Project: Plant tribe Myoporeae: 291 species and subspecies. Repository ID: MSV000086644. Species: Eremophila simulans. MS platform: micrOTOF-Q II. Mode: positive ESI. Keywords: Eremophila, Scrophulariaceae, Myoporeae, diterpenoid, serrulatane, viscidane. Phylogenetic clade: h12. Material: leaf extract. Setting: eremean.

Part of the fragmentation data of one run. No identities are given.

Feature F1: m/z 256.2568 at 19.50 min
peakList = [(69.066,10),(71.086,11),(72.079,9),(74.058,24),(83.084,13),(88.076,100),(95.087,9),(102.091,76),(103.094,14),(116.103,33),(144.140,11),(174.197,11)]

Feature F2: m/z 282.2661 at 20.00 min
peakList = [(69.070,84),(71.085,27),(72.083,12),(79.052,17),(81.069,36),(83.048,10),(83.084,100),(84.092,10),(85.100,16),(86.059,25),(86.096,10),(93.068,15),(95.086,36),(96.088,8),(97.067,38),(97.101,76),(100.075,42),(107.085,22),(109.099,27),(111.082,21),(111.118,23),(114.091,18),(121.101,8),(125.100,13),(128.109,12),(135.119,8),(139.110,9),(240.266,7)]

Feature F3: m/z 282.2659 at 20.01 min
peakList = [(67.054,22),(69.069,100),(71.086,21),(72.044,8),(72.083,7),(79.055,9),(81.070,31),(83.048,12),(83.084,69),(84.088,8),(85.099,16),(86.059,17),(93.069,18),(95.086,28),(97.064,18),(97.102,52),(100.075,29),(107.084,23),(109.101,16),(111.080,26),(111.114,17),(114.094,21),(121.098,25),(125.095,12),(128.106,13),(135.119,19),(139.113,9),(149.132,7)]

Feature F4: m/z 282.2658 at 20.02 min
peakList = [(67.052,28),(69.069,77),(71.086,31),(72.042,8),(72.080,11),(79.056,15),(81.071,33),(83.085,100),(85.100,25),(86.060,25),(93.069,20),(95.086,30),(97.067,37),(97.101,61),(100.074,61),(107.083,31),(109.101,17),(111.078,38),(111.114,29),(114.091,35),(121.101,33),(123.113,7),(125.096,11),(135.117,13),(149.131,8),(156.135,8),(177.160,9),(240.264,8)]

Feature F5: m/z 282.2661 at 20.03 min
peakList = [(67.053,12),(69.070,92),(71.086,37),(72.079,20),(79.055,15),(81.068,39),(83.048,8),(83.084,100),(85.103,11),(86.059,22),(86.095,10),(93.071,17),(95.085,37),(97.064,37),(97.101,65),(100.077,32),(107.085,25),(109.099,29),(111.080,26),(111.117,26),(114.093,28),(121.101,15),(125.095,23),(128.108,16),(135.116,24),(149.130,15),(240.265,8),(247.251,8)]

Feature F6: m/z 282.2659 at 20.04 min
peakList = [(67.054,26),(69.069,100),(71.085,34),(72.045,9),(72.079,13),(79.054,23),(81.071,49),(83.048,12),(83.085,100),(85.100,17),(86.065,12),(93.069,32),(95.084,28),(97.064,40),(97.102,80),(100.076,30),(107.082,13),(109.102,22),(111.081,23),(111.117,17),(114.090,26),(121.101,27),(125.094,20),(128.107,10),(135.118,15),(139.109,10),(153.126,11),(240.270,12)]

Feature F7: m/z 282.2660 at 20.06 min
peakList = [(67.052,21),(69.069,79),(71.086,33),(81.071,30),(83.047,12),(83.085,100),(84.088,13),(85.101,14),(86.058,23),(93.068,38),(95.084,39),(97.067,21),(97.102,52),(98.104,11),(100.075,26),(107.084,30),(109.101,18),(111.080,18),(111.117,14),(114.089,24),(121.100,13),(125.095,14),(128.113,11),(135.119,11),(149.133,12),(156.141,10),(163.154,12),(240.269,14)]

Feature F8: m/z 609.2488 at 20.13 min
peakList = [(139.073,45),(219.110,50),(303.229,61),(359.303,41),(417.043,44),(557.372,41),(591.265,100),(592.242,73),(607.235,47)]

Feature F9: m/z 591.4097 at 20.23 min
peakList = [(411.361,100),(412.363,34),(413.396,4),(429.374,10),(430.384,6),(560.659,3)]

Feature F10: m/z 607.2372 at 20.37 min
peakList = [(149.133,50),(251.167,100),(273.200,55),(547.218,56),(548.209,47)]

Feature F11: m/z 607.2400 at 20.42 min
peakList = [(226.196,67),(475.223,62),(547.247,100),(548.255,82)]

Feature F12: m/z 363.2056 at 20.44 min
peakList = [(107.083,5),(119.084,8),(121.064,30),(121.105,9),(135.079,6),(137.062,6),(147.081,100),(148.083,15),(159.112,6),(171.117,5),(175.106,11),(177.126,6),(185.128,5),(187.108,9),(189.126,5),(203.137,6),(229.201,5),(233.211,5),(239.180,5),(257.177,5),(267.167,8),(267.219,5),(285.199,11),(286.194,7),(299.201,7),(317.205,8)]

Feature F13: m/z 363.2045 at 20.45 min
peakList = [(85.059,5),(93.069,6),(95.083,5),(115.075,4),(119.085,6),(121.068,24),(122.064,7),(123.115,10),(131.084,5),(135.083,7),(147.081,100),(148.083,14),(148.119,6),(151.113,7),(159.116,9),(161.101,4),(173.107,7),(175.127,4),(177.121,8),(183.133,5),(187.107,4),(187.141,5),(201.119,5),(239.171,5),(250.160,4),(268.169,6),(285.175,8),(317.207,9)]

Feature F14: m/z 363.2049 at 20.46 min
peakList = [(105.070,5),(109.096,5),(119.085,3),(121.065,16),(121.100,4),(122.072,5),(123.121,5),(132.056,6),(135.073,6),(143.090,3),(147.080,100),(148.082,14),(149.131,8),(151.111,9),(159.077,4),(159.117,4),(161.093,9),(161.124,4),(177.130,3),(187.106,9),(211.118,4),(215.163,3),(257.190,6),(267.195,5),(285.179,14),(286.189,5),(317.219,8)]

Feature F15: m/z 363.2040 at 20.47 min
peakList = [(97.103,3),(105.068,3),(115.073,3),(121.066,18),(121.099,5),(133.095,5),(135.080,6),(147.079,100),(148.083,11),(149.137,5),(151.110,9),(159.116,4),(161.095,6),(177.124,6),(183.148,3),(187.112,6),(227.141,4),(257.192,6),(267.181,6),(295.155,3),(317.210,3),(317.257,4)]

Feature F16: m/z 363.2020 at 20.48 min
peakList = [(81.067,4),(97.102,5),(119.086,4),(121.063,23),(121.127,4),(123.116,7),(133.104,4),(135.082,5),(135.149,4),(145.103,3),(147.081,100),(148.081,12),(149.125,5),(151.110,4),(159.115,10),(161.096,4),(175.113,5),(177.127,7),(187.122,4),(203.108,5),(209.144,4),(211.118,3),(239.176,5),(257.190,4),(258.201,5),(267.175,7),(285.202,8),(317.214,7)]

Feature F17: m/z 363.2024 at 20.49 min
peakList = [(69.067,5),(95.082,5),(119.085,5),(121.063,29),(122.067,7),(123.117,6),(133.098,5),(135.081,6),(137.058,5),(137.131,4),(145.066,4),(146.101,4),(147.082,100),(148.083,17),(151.108,12),(159.118,6),(174.057,3),(177.128,5),(183.134,6),(187.111,4),(209.157,3),(227.141,4),(228.142,3),(239.175,4),(257.191,4),(267.171,5),(285.181,7),(317.212,7)]

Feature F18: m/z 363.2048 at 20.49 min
peakList = [(95.086,4),(121.064,19),(121.099,5),(123.117,5),(133.116,3),(135.072,6),(145.064,3),(147.080,100),(148.083,8),(149.135,4),(151.117,5),(159.112,4),(161.095,6),(177.125,6),(187.108,6),(208.111,4),(209.150,3),(267.174,3),(285.181,11),(317.206,6)]

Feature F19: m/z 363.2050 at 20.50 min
peakList = [(95.057,4),(97.099,6),(98.104,4),(121.063,17),(121.098,5),(135.081,5),(147.081,100),(147.169,4),(148.083,13),(149.088,4),(149.129,7),(151.109,7),(159.072,4),(159.115,6),(161.092,5),(175.063,4),(177.128,4),(185.092,4),(187.109,11),(201.121,4),(203.102,4),(243.173,4),(249.155,5),(257.185,7),(267.175,6),(285.186,10),(299.190,3),(317.213,4)]

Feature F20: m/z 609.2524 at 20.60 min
peakList = [(217.193,40),(268.208,39),(325.255,41),(531.313,33),(591.287,100),(592.253,53),(607.242,47)]

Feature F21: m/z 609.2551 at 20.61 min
peakList = [(119.080,39),(191.166,32),(346.197,41),(531.321,40),(550.123,40),(591.263,100),(592.270,34),(607.183,38)]

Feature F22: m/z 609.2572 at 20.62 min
peakList = [(87.040,4),(376.396,4),(551.268,4),(577.400,3),(591.245,15),(592.255,6),(593.296,3),(607.182,3),(607.293,3),(609.266,100)]

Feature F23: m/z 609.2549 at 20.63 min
peakList = [(251.162,16),(442.135,12),(531.229,23),(549.221,19),(550.238,17),(559.227,20),(573.560,10),(591.253,100),(592.268,38),(607.402,13)]

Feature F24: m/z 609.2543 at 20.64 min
peakList = [(251.164,8),(531.225,17),(532.279,9),(545.677,8),(550.268,9),(559.235,14),(579.505,10),(591.249,100),(592.261,37),(592.350,11)]

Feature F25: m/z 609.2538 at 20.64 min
peakList = [(79.050,9),(179.102,9),(351.224,7),(511.412,8),(531.251,13),(532.218,9),(537.370,8),(548.350,9),(549.245,9),(559.232,19),(577.238,7),(578.245,10),(591.260,100),(592.255,57),(592.328,22),(593.355,19)]

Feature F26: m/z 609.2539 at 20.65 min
peakList = [(187.219,8),(231.166,10),(413.389,9),(531.224,16),(541.212,8),(551.254,7),(559.243,18),(591.259,100),(592.261,54),(593.274,14),(593.370,7),(607.254,7),(607.323,7)]

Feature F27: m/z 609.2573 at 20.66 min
peakList = [(260.188,5),(273.221,5),(385.184,5),(531.229,10),(532.243,7),(549.231,8),(550.246,5),(559.233,7),(560.220,9),(575.384,5),(591.254,100),(592.256,41),(593.279,9)]

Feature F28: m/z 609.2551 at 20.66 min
peakList = [(217.134,10),(313.246,9),(479.266,7),(488.480,9),(515.255,12),(531.234,21),(532.234,15),(548.233,8),(550.264,7),(551.246,8),(559.233,17),(560.279,7),(591.259,100),(591.549,8),(592.260,61),(593.280,13),(594.426,8),(607.492,7)]

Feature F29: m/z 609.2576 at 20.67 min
peakList = [(399.141,1),(421.320,1),(531.241,1),(532.225,1),(559.226,1),(559.338,1),(578.344,1),(583.285,1),(591.258,12),(591.427,1),(592.262,6),(592.333,4),(592.597,1),(593.260,1),(609.267,100)]

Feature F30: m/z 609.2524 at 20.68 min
peakList = [(93.074,12),(220.139,6),(413.431,7),(481.044,7),(528.365,7),(531.242,8),(532.230,7),(559.221,16),(577.224,8),(591.264,100),(592.249,30),(593.266,8)]

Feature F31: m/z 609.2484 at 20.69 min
peakList = [(127.109,10),(429.192,8),(485.278,9),(531.245,11),(531.301,8),(532.237,13),(548.232,9),(559.241,20),(577.307,11),(580.848,9),(591.256,100),(591.440,9),(592.238,23),(607.246,14)]

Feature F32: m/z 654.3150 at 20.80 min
peakList = [(151.107,5),(297.198,6),(481.348,6),(525.235,5),(581.249,23),(581.337,6),(582.237,12),(637.300,100),(638.311,32),(639.310,5)]

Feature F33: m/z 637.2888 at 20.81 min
peakList = [(393.081,9),(525.167,17),(581.240,100),(582.253,23)]

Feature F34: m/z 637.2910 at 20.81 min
peakList = [(111.078,4),(147.112,6),(393.096,6),(393.141,7),(525.174,6),(525.292,4),(526.178,8),(581.242,100),(582.242,21),(583.238,6),(583.335,4)]

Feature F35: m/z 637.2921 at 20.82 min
peakList = [(190.163,4),(301.205,5),(337.014,9),(449.174,4),(525.178,10),(581.240,100),(582.238,26),(583.254,10)]

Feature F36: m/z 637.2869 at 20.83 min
peakList = [(259.164,4),(289.216,6),(299.156,4),(304.193,4),(319.278,6),(337.017,7),(393.087,12),(469.189,6),(525.168,8),(526.152,4),(581.240,100),(582.241,31),(582.360,5),(582.593,5)]

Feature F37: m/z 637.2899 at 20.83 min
peakList = [(147.107,4),(239.041,4),(242.199,3),(337.030,4),(361.354,3),(371.255,3),(393.082,5),(479.311,4),(525.183,8),(526.227,4),(581.241,100),(582.250,23),(619.477,3)]

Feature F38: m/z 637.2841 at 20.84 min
peakList = [(190.165,6),(393.083,12),(411.096,10),(441.173,7),(525.190,11),(581.236,100),(582.239,48)]

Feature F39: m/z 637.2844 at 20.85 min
peakList = [(99.042,5),(147.113,6),(184.086,5),(239.135,5),(281.150,5),(285.204,6),(303.175,5),(393.076,5),(394.103,4),(525.183,12),(581.157,5),(581.242,100),(582.245,22),(583.239,5)]

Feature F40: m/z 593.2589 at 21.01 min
peakList = [(125.059,19),(141.091,17),(591.248,100)]

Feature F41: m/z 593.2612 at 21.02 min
peakList = [(105.065,16),(537.728,17),(591.253,100)]

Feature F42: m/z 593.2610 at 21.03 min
peakList = [(224.116,19),(275.181,32),(491.205,18),(527.147,19),(533.295,29),(575.593,22),(591.255,100),(591.392,24)]

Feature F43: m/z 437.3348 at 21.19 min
peakList = [(95.093,6),(109.115,8),(133.103,6),(135.114,5),(137.146,6),(149.094,100),(150.100,10),(163.116,12),(217.163,13),(299.202,5),(437.336,5)]

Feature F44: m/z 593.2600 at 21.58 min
peakList = [(303.216,5),(533.259,9),(535.264,5),(535.364,5),(539.665,6),(578.428,5),(593.268,100)]

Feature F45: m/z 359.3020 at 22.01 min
peakList = [(57.070,4),(67.052,26),(69.070,16),(71.084,100),(81.070,34),(82.069,5),(83.088,12),(85.100,77),(95.085,54),(97.101,39),(99.114,13),(109.103,25),(111.116,14),(113.130,8),(123.118,15),(125.130,6),(137.130,5),(141.168,4),(193.197,5),(249.273,6),(267.264,25),(285.280,10),(341.309,23)]

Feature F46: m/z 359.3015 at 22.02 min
peakList = [(67.055,9),(69.069,21),(71.084,92),(72.088,8),(81.069,43),(83.086,30),(85.102,64),(86.105,10),(89.056,7),(95.085,100),(96.091,4),(97.100,46),(99.085,6),(99.116,10),(109.101,34),(111.077,4),(111.118,20),(113.131,7),(123.116,17),(125.132,7),(127.145,6),(137.131,12),(151.147,4),(267.266,18),(268.281,4),(285.283,6),(341.300,19),(342.317,4)]

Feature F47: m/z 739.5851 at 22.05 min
peakList = [(201.172,3),(297.180,3),(381.297,100),(382.299,26),(382.365,11),(383.300,4)]

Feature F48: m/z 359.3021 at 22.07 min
peakList = [(57.068,8),(67.055,11),(69.069,26),(71.050,5),(71.086,77),(79.060,5),(81.070,45),(83.086,20),(85.065,11),(85.100,100),(86.104,6),(95.084,87),(97.102,21),(99.118,11),(109.101,52),(110.102,6),(111.116,22),(113.132,5),(117.085,6),(123.114,24),(137.132,13),(153.164,5),(179.184,5),(249.258,5),(267.267,20),(268.298,6),(285.324,6),(341.307,16)]

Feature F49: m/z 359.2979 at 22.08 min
peakList = [(67.053,19),(69.069,18),(71.085,100),(72.088,15),(81.069,71),(83.084,30),(85.100,76),(86.103,8),(95.086,88),(96.087,6),(97.100,40),(98.104,10),(99.115,30),(109.100,47),(110.102,5),(111.117,32),(113.132,14),(123.115,21),(137.132,10),(151.147,7),(167.140,6),(193.192,6),(267.270,21),(268.267,10),(285.282,15),(286.290,5),(341.303,25),(344.403,7)]

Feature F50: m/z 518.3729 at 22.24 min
peakList = [(93.071,18),(107.083,15),(109.146,5),(133.101,10),(135.115,100),(136.133,11),(243.193,6),(271.210,10),(303.229,40),(304.234,14),(331.225,10),(483.330,6)]

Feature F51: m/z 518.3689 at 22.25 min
peakList = [(93.071,15),(107.087,11),(135.115,100),(136.120,9),(137.124,7),(253.188,6),(303.233,44),(304.231,5),(331.212,17),(349.304,6),(350.242,5)]
